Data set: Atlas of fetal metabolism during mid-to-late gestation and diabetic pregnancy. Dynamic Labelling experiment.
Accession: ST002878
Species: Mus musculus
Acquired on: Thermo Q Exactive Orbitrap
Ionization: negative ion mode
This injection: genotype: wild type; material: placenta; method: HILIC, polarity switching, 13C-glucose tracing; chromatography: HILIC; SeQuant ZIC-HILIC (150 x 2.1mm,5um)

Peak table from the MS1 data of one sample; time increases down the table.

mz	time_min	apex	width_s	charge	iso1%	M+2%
191.0815	2.15	2.8e4	40	-	-	-
632.7899	2.15	2.5e4	16	-	-	-
383.8876	2.15	2.4e4	77	-	-	-
210.0797	2.15	2.2e4	77	-	-	-
864.7148	2.15	2.1e4	34	-	-	-
408.8534	2.15	1.8e4	27	-	-	-
241.0714	2.15	1.6e4	16	-	-	-
589.9092	2.21	4.7e4	100	-	-	-
629.9016	2.21	3.6e4	100	-	-	-
188.0704	2.21	3.3e4	23	-	-	-
337.0375	2.21	3.2e4	13	-	-	-
489.8515	2.21	2.7e4	34	-	-	-
695.8730	2.21	2.7e4	74	-	-	-
141.9223	2.21	2.6e4	83	-	-	-
102.0182	2.21	2.1e4	67	-	-	-
192.1018	2.21	1.9e4	67	-	-	-
555.8230	2.21	1.7e4	37	-	-	-
377.1409	2.21	1.2e4	67	-	-	-
109.0280	2.26	1.2e5	10	-	-	-
179.0101	2.26	5.1e4	13	-	-	-
205.0469	2.26	4.0e4	13	-	-	-
166.0455	2.26	2.9e4	60	-	-	-
74.9893	2.26	2.5e4	24	-	-	-
147.0647	2.26	2.0e4	74	-	-	-
522.8041	2.26	1.5e4	74	-	-	-
384.8744	2.26	1.5e4	30	-	-	-
628.7680	2.26	1.3e4	64	-	-	-
189.9413	2.26	1.3e4	47	-	-	-
114.9567	2.26	1.1e4	67	-	-	-
197.0216	2.32	2.2e4	24	-	-	-
126.0546	2.32	1.6e4	64	-	-	-
125.0230	2.32	1.4e4	16	-	-	-
191.1064	2.32	1.1e4	57	-	-	-
134.8932	2.37	9.3e4	27	-	-	-
177.0214	2.37	4.1e4	31	-	-	-
196.0638	2.37	3.3e4	47	-	-	-
136.8901	2.37	3.3e4	10	-	-	-
182.9220	2.37	2.2e4	47	-	-	-
118.0396	2.37	2.1e4	74	-	-	-
195.9046	2.37	1.9e4	67	-	-	-
231.0764	2.37	1.6e4	34	-	-	-
123.0437	2.37	9.5e3	57	-	-	-
202.0497	2.43	1.4e5	20	1	12	-
246.0562	2.43	7.7e4	47	-	-	-
152.9849	2.43	7.0e4	10	-	-	-
392.8533	2.43	5.2e4	47	-	-	-
123.9006	2.43	4.3e4	80	-	-	-
252.0868	2.43	3.3e4	50	-	-	-
248.0532	2.43	2.9e4	51	-	-	-
203.0184	2.43	2.4e4	20	-	-	-
295.8897	2.43	1.9e4	44	-	-	-
132.8664	2.43	1.9e4	27	-	-	-
332.0578	2.43	1.5e4	20	-	-	-
296.0812	2.43	1.5e4	20	-	-	-
564.7883	2.43	1.4e4	37	-	-	-
246.8970	2.49	1.2e5	47	-	-	-
114.9348	2.49	6.7e4	50	-	-	-
352.8608	2.49	6.6e4	47	-	-	-
458.8248	2.49	3.0e4	51	-	-	-
124.9899	2.49	2.3e4	14	-	-	-
118.9503	2.49	1.6e4	44	-	-	-
83.9608	2.49	1.5e4	37	-	-	-
108.0440	2.49	1.3e4	50	-	-	-
369.9683	2.49	1.3e4	37	-	-	-
435.9398	2.49	1.2e4	27	-	-	-
286.8896	2.55	7.6e4	47	-	-	-
180.9249	2.55	5.9e4	47	-	-	-
277.0587	2.55	1.9e4	28	-	-	-
394.8498	2.55	1.8e4	37	-	-	-
125.8988	2.55	1.7e4	41	-	-	-
94.9237	2.55	1.5e4	30	-	-	-
169.0162	2.55	1.4e4	14	-	-	-
74.9605	2.55	1.3e4	37	-	-	-
335.8823	2.55	1.3e4	30	-	-	-
401.8540	2.55	1.2e4	27	-	-	-
220.9174	2.55	1.2e4	27	-	-	-
475.9322	2.55	1.0e4	24	-	-	-
222.0760	2.55	9.6e3	31	-	-	-
248.8941	2.60	3.9e4	47	-	-	-
241.0819	2.60	3.1e4	28	-	-	-
288.8867	2.60	2.9e4	41	-	-	-
198.0396	2.60	2.4e4	37	-	-	-
498.8173	2.60	1.9e4	44	-	-	-
92.9266	2.60	1.9e4	30	-	-	-
205.0341	2.60	1.8e4	13	-	-	-
233.0114	2.60	1.5e4	14	-	-	-
329.9761	2.60	1.5e4	30	-	-	-
260.1284	2.60	1.3e4	64	-	-	-
175.0234	2.60	1.2e4	13	-	-	-
227.0557	2.60	1.2e4	37	-	-	-
305.2149	2.60	1.0e4	17	-	-	-
164.9849	2.66	7.8e4	17	-	-	-
133.9903	2.66	4.1e4	21	-	-	-
224.0118	2.66	2.4e4	44	-	-	-
354.8577	2.66	2.2e4	44	-	-	-
417.1784	2.66	1.8e4	44	-	-	-
277.1835	2.66	1.1e4	60	-	-	-
226.0473	2.72	2.1e4	17	-	-	-
189.9253	2.72	1.6e4	30	-	-	-
158.0597	2.72	1.3e4	17	-	-	-
163.1115	2.72	1.2e4	60	-	-	-
197.0920	2.72	8.9e3	24	-	-	-
136.9900	2.77	3.4e4	24	-	-	-
232.9967	2.77	1.4e4	34	-	-	-
189.9699	2.77	1.2e4	17	-	-	-
155.0335	2.77	8.5e3	27	-	-	-
125.0342	2.83	1.7e5	31	1	6	-
151.0499	2.83	9.4e4	20	-	-	-
163.0169	2.83	1.6e4	17	-	-	-
185.9633	2.83	8.1e3	30	-	-	-
150.0546	2.83	7.9e3	17	-	-	-
113.0342	2.89	5.9e4	20	-	-	-
154.9972	2.89	4.4e4	17	-	-	-
179.0337	2.89	4.3e4	20	-	-	-
208.0274	2.89	3.5e4	23	-	-	-
136.0059	2.89	2.6e4	20	-	-	-
122.0233	2.89	1.6e4	60	-	-	-
232.9237	2.89	1.3e4	47	-	-	-
132.0110	2.94	1.6e5	34	-	-	-
90.0174	2.94	1.4e5	20	-	-	-
155.0448	2.94	1.1e5	44	-	-	-
168.9979	2.94	2.7e4	17	-	-	-
211.0147	2.94	2.7e4	40	-	-	-
325.1063	2.94	2.6e4	54	-	-	-
163.0702	2.94	2.4e4	47	-	-	-
150.9874	2.94	1.9e4	17	-	-	-
195.0320	2.94	1.7e4	23	-	-	-
153.9930	2.94	1.7e4	30	-	-	-
225.0871	2.94	1.5e4	37	-	-	-
253.1295	2.94	1.5e4	30	-	-	-
160.0059	2.94	1.1e4	23	-	-	-
158.1172	2.94	1.1e4	34	-	-	-
181.0857	2.94	7.6e3	23	-	-	-
88.0390	3.00	9.5e4	40	-	-	-
172.9565	3.00	7.5e4	103	-	-	-
154.9459	3.00	5.7e4	106	-	-	-
193.0809	3.00	4.7e4	39	-	-	-
119.0487	3.00	4.1e4	33	-	-	-
146.0808	3.00	3.3e4	37	-	-	-
165.0543	3.00	3.1e4	30	-	-	-
153.0179	3.00	2.8e4	13	-	-	-
143.0448	3.00	2.2e4	51	-	-	-
111.0550	3.00	1.8e4	51	-	-	-
173.0918	3.00	1.8e4	70	-	-	-
215.0663	3.00	1.7e4	30	-	-	-
121.0645	3.00	1.7e4	26	-	-	-
144.0288	3.00	1.5e4	30	-	-	-
215.1024	3.00	1.2e4	23	-	-	-
169.0603	3.00	1.2e4	30	-	-	-
223.1330	3.00	1.0e4	30	-	-	-
180.0323	3.05	6.5e4	43	-	-	-
133.0490	3.05	3.1e4	36	-	-	-
263.0431	3.05	2.5e4	17	-	-	-
180.0402	3.05	2.2e4	36	-	-	-
262.0663	3.05	2.1e4	34	-	-	-
188.0551	3.05	1.7e4	50	-	-	-
184.0602	3.05	1.6e4	17	-	-	-
120.9950	3.05	1.6e4	67	-	-	-
216.0868	3.05	1.1e4	30	-	-	-
227.0660	3.11	7.4e4	20	1	15	-
255.0876	3.11	2.8e4	26	-	-	-
231.0430	3.11	2.2e4	49	-	-	-
281.0883	3.11	1.7e4	27	-	-	-
284.0879	3.11	1.4e4	13	-	-	-
96.9912	3.11	1.2e4	47	-	-	-
212.0528	3.11	1.0e4	17	-	-	-
135.0283	3.11	9.6e3	13	-	-	-
129.0178	3.16	9.3e4	23	-	-	-
117.0178	3.16	8.8e4	43	-	-	-
238.0862	3.16	8.0e4	29	1	22	67
187.9985	3.16	5.6e4	26	-	-	-
189.0027	3.16	3.8e4	42	-	-	-
174.0547	3.16	2.3e4	20	-	-	-
114.0182	3.16	2.1e4	70	-	-	-
175.0600	3.16	1.6e4	40	-	-	-
261.0538	3.16	1.1e4	36	-	-	-
461.1582	3.16	8.2e3	40	-	-	-
159.0284	3.22	6.7e4	26	-	-	-
149.0454	3.22	5.4e4	26	-	-	-
350.8687	3.22	4.1e4	103	-	-	-
146.9850	3.22	2.5e4	123	-	-	-
194.0963	3.22	2.4e4	23	-	-	-
152.0340	3.22	2.3e4	26	-	-	-
148.0501	3.22	2.3e4	74	-	-	-
126.9035	3.22	2.1e4	80	-	-	-
249.0484	3.22	2.0e4	26	-	-	-
111.0073	3.22	1.6e4	64	-	-	-
150.0215	3.22	1.5e4	20	-	-	-
293.9636	3.22	1.4e4	16	-	-	-
215.1278	3.22	1.4e4	13	-	-	-
310.1149	3.22	1.4e4	13	-	-	-
190.0166	3.22	1.3e4	23	-	-	-
118.0032	3.22	1.3e4	67	-	-	-
135.0436	3.27	8.5e4	29	-	-	-
163.0386	3.27	7.6e4	29	-	-	-
417.9740	3.27	6.1e4	119	-	-	-
107.0349	3.27	4.6e4	98	-	-	-
416.8405	3.27	4.2e4	103	-	-	-
203.0312	3.27	3.8e4	19	-	-	-
185.0554	3.27	3.7e4	36	-	-	-
107.0236	3.27	2.6e4	43	-	-	-
168.0804	3.27	2.5e4	74	-	-	-
96.0077	3.27	2.4e4	74	-	-	-
149.0545	3.27	2.3e4	39	-	-	-
134.0344	3.27	2.1e4	74	-	-	-
120.0552	3.27	2.1e4	77	-	-	-
203.1025	3.27	1.9e4	40	-	-	-
136.0501	3.27	1.9e4	77	-	-	-
424.8854	3.27	1.6e4	70	-	-	-
138.0658	3.27	9.1e3	23	-	-	-
178.0165	3.32	1.7e5	26	-	-	-
151.0110	3.32	6.8e4	16	-	-	-
114.9348	3.32	5.1e4	146	-	-	-
321.0103	3.32	4.4e4	113	-	-	-
327.0837	3.32	2.8e4	49	-	-	-
374.2435	3.32	2.6e4	245	-	-	-
375.1580	3.32	2.2e4	16	-	-	-
198.0230	3.32	1.8e4	13	-	-	-
218.9956	3.37	3.3e4	10	-	-	-
312.1710	3.37	2.9e4	80	-	-	-
201.0563	3.43	8.9e4	26	-	-	-
270.9745	3.43	6.3e4	26	-	-	-
272.0178	3.43	3.3e4	146	-	-	-
326.1866	3.43	2.8e4	165	-	-	-
456.8329	3.43	2.8e4	100	-	-	-
278.9286	3.43	2.1e4	59	-	-	-
71.0124	3.48	1.5e5	26	-	-	-
89.0293	3.48	1.3e5	20	-	-	-
224.0212	3.48	1.0e5	29	-	-	-
192.0642	3.48	9.3e4	23	-	-	-
92.0426	3.48	7.4e4	23	-	-	-
74.0224	3.48	7.4e4	23	-	-	-
92.0203	3.48	5.4e4	23	-	-	-
92.0237	3.48	5.0e4	29	-	-	-
213.0632	3.48	3.9e4	36	-	-	-
89.0902	3.48	3.6e4	23	-	-	-
114.0227	3.48	3.6e4	23	-	-	-
89.0453	3.48	3.4e4	20	-	-	-
121.0505	3.48	3.3e4	43	-	-	-
318.9211	3.48	3.2e4	103	-	-	-
361.0027	3.48	2.2e4	76	-	-	-
139.9367	3.48	2.2e4	52	-	-	-
187.0837	3.48	2.0e4	46	-	-	-
359.1235	3.54	7.3e4	20	-	-	-
483.9453	3.54	6.6e4	63	-	-	-
192.9967	3.54	5.4e4	26	-	-	-
166.0474	3.54	4.1e4	42	-	-	-
118.0291	3.54	3.5e4	23	-	-	-
350.1080	3.54	3.0e4	52	-	-	-
145.0128	3.54	2.5e4	43	-	-	-
148.9511	3.54	1.8e4	236	-	-	-
115.0191	3.59	1.2e5	23	-	-	-
310.8765	3.59	4.8e4	106	-	-	-
248.0530	3.59	4.6e4	20	-	-	-
212.9568	3.59	4.5e4	109	-	-	-
384.8927	3.59	3.8e4	100	-	-	-
197.0303	3.59	3.7e4	33	-	-	-
116.9329	3.59	3.5e4	90	-	-	-
223.0383	3.59	3.3e4	20	-	-	-
167.0524	3.59	3.1e4	209	-	-	-
144.1096	3.59	2.6e4	136	-	-	-
72.9917	3.59	2.3e4	43	-	-	-
150.0658	3.59	2.1e4	146	-	-	-
73.0280	3.65	1.4e5	33	-	-	-
286.8896	3.65	6.4e4	36	-	-	-
246.0562	3.65	5.7e4	60	-	-	-
352.8608	3.65	4.6e4	43	-	-	-
392.8536	3.65	3.8e4	33	-	-	-
183.9662	3.65	3.7e4	260	-	-	-
317.1241	3.65	3.7e4	39	-	-	-
230.1135	3.65	2.7e4	36	-	-	-
202.0709	3.65	2.2e4	17	-	-	-
295.8896	3.65	2.0e4	13	-	-	-
198.9531	3.65	2.0e4	96	-	-	-
246.8970	3.70	7.7e4	53	-	-	-
177.0326	3.70	6.1e4	20	-	-	-
328.0442	3.70	5.2e4	29	-	-	-
143.0447	3.70	4.6e4	10	-	-	-
251.0776	3.70	3.4e4	20	-	-	-
217.0513	3.70	3.3e4	16	-	-	-
248.8941	3.70	3.0e4	50	-	-	-
168.0568	3.70	2.5e4	149	-	-	-
182.9219	3.70	2.1e4	40	-	-	-
145.1219	3.70	2.0e4	146	-	-	-
239.0586	3.70	2.0e4	149	-	-	-
177.0907	3.70	1.5e4	59	-	-	-
360.0702	3.76	1.1e5	29	-	-	-
222.0291	3.76	5.9e4	26	-	-	-
219.0763	3.76	5.3e4	26	-	-	-
180.9248	3.76	4.7e4	53	-	-	-
226.0821	3.76	4.3e4	39	-	-	-
308.1242	3.76	3.0e4	20	-	-	-
159.0285	3.76	2.5e4	13	-	-	-
187.0237	3.76	1.8e4	16	-	-	-
329.9762	3.76	1.4e4	37	-	-	-
369.9683	3.76	1.3e4	23	-	-	-
297.0459	3.76	1.1e4	33	-	-	-
204.0629	3.81	1.1e5	10	-	-	-
173.9829	3.81	1.1e5	16	-	-	-
149.0441	3.81	3.9e4	23	-	-	-
166.0601	3.81	3.0e4	23	-	-	-
213.9756	3.81	2.7e4	16	-	-	-
279.9476	3.81	2.2e4	16	-	-	-
185.0920	3.81	2.1e4	27	-	-	-
96.0077	3.81	2.1e4	146	-	-	-
279.2320	3.81	1.3e4	53	-	-	-
228.2039	3.81	1.3e4	53	-	-	-
632.1706	3.81	1.2e4	46	-	-	-
141.9223	3.81	1.1e4	16	-	-	-
336.3262	3.81	1.1e4	53	-	-	-
159.0761	3.87	4.9e4	16	-	-	-
306.0569	3.87	4.2e4	13	-	-	-
152.0075	3.87	2.4e4	16	-	-	-
239.0639	3.87	1.1e4	20	-	-	-
224.0118	3.92	2.3e4	53	-	-	-
322.1133	3.92	2.0e4	37	-	-	-
415.1820	3.92	2.0e4	20	-	-	-
215.1024	3.92	1.0e4	13	-	-	-
144.0651	3.92	9.8e3	27	-	-	-
166.0627	3.92	9.8e3	27	-	-	-
218.1022	3.98	6.2e4	30	-	-	-
265.0433	3.98	5.8e4	23	-	-	-
220.0919	3.98	5.5e4	30	-	-	-
196.0715	3.98	5.2e4	34	-	-	-
173.0078	3.98	4.9e4	17	-	-	-
296.0990	3.98	4.5e4	37	-	-	-
237.0906	3.98	2.9e4	27	-	-	-
305.0357	3.98	2.4e4	23	-	-	-
265.1186	3.98	1.6e4	20	-	-	-
126.9036	4.03	1.7e5	14	-	-	-
279.0380	4.03	1.5e5	23	1	10	31
155.0084	4.03	1.0e5	20	-	-	-
195.0433	4.03	6.9e4	20	-	-	-
189.0868	4.03	4.4e4	20	-	-	-
130.0403	4.03	3.2e4	27	-	-	-
110.0346	4.03	3.1e4	33	-	-	-
176.0551	4.03	2.8e4	27	-	-	-
156.0111	4.03	2.4e4	173	-	-	-
267.0590	4.03	2.4e4	20	-	-	-
201.1120	4.03	2.2e4	33	-	-	-
190.0084	4.03	2.1e4	30	-	-	-
200.0553	4.03	1.8e4	17	-	-	-
121.0393	4.03	8.6e3	20	-	-	-
245.0769	4.09	1.3e5	24	1	11	-
198.1123	4.09	8.7e4	30	-	-	-
140.9847	4.09	4.2e4	24	-	-	-
135.0648	4.09	3.0e4	24	-	-	-
110.0233	4.09	2.8e4	154	-	-	-
447.2080	4.09	2.6e4	30	-	-	-
139.0498	4.09	1.8e4	23	-	-	-
153.0291	4.09	1.3e4	17	-	-	-
411.1257	4.09	1.3e4	30	-	-	-
210.0430	4.09	1.2e4	20	-	-	-
197.0044	4.15	8.1e4	17	-	-	-
262.9765	4.15	5.5e4	17	-	-	-
302.9689	4.15	4.6e4	20	-	-	-
144.0288	4.15	4.5e4	24	-	-	-
126.0182	4.15	4.3e4	24	-	-	-
91.0386	4.15	4.0e4	20	-	-	-
218.0189	4.15	3.8e4	20	-	-	-
404.1296	4.15	3.5e4	17	-	-	-
236.9970	4.15	3.3e4	17	-	-	-
206.0048	4.15	3.3e4	17	-	-	-
136.0268	4.15	3.0e4	20	-	-	-
253.0490	4.15	2.7e4	24	-	-	-
281.0535	4.15	2.6e4	20	-	-	-
368.9403	4.15	2.5e4	14	-	-	-
134.0219	4.15	2.3e4	20	-	-	-
209.0531	4.15	2.2e4	20	-	-	-
82.0284	4.15	2.2e4	63	-	-	-
408.9329	4.15	2.1e4	14	-	-	-
474.9043	4.15	1.9e4	14	-	-	-
390.1140	4.15	1.7e4	14	-	-	-
174.0395	4.15	1.6e4	17	-	-	-
254.9633	4.15	1.2e4	14	-	-	-
168.0263	4.21	9.6e4	20	-	-	-
150.0158	4.21	8.2e4	30	-	-	-
313.1371	4.21	7.1e4	14	-	-	-
343.1109	4.21	4.5e4	14	-	-	-
194.9046	4.21	4.2e4	27	-	-	-
186.1122	4.21	3.2e4	61	-	-	-
208.0191	4.21	3.0e4	20	-	-	-
295.9731	4.21	2.9e4	24	-	-	-
137.0228	4.21	2.6e4	23	-	-	-
229.0581	4.21	2.5e4	17	-	-	-
245.0381	4.21	2.2e4	23	-	-	-
255.9806	4.21	2.2e4	40	-	-	-
231.0222	4.21	1.9e4	27	-	-	-
361.9446	4.21	1.6e4	20	-	-	-
273.9911	4.21	1.5e4	14	-	-	-
141.0543	4.21	1.2e4	49	-	-	-
136.9900	4.21	8.7e3	20	-	-	-
187.0711	4.26	1.7e5	30	1	11	-
74.0233	4.26	1.5e5	27	-	-	-
144.0440	4.26	1.4e5	17	-	-	-
207.0763	4.26	9.6e4	17	-	-	-
134.8932	4.26	6.1e4	30	-	-	-
154.9459	4.26	4.7e4	40	-	-	-
84.0441	4.26	2.8e4	27	-	-	-
253.1184	4.26	2.8e4	20	-	-	-
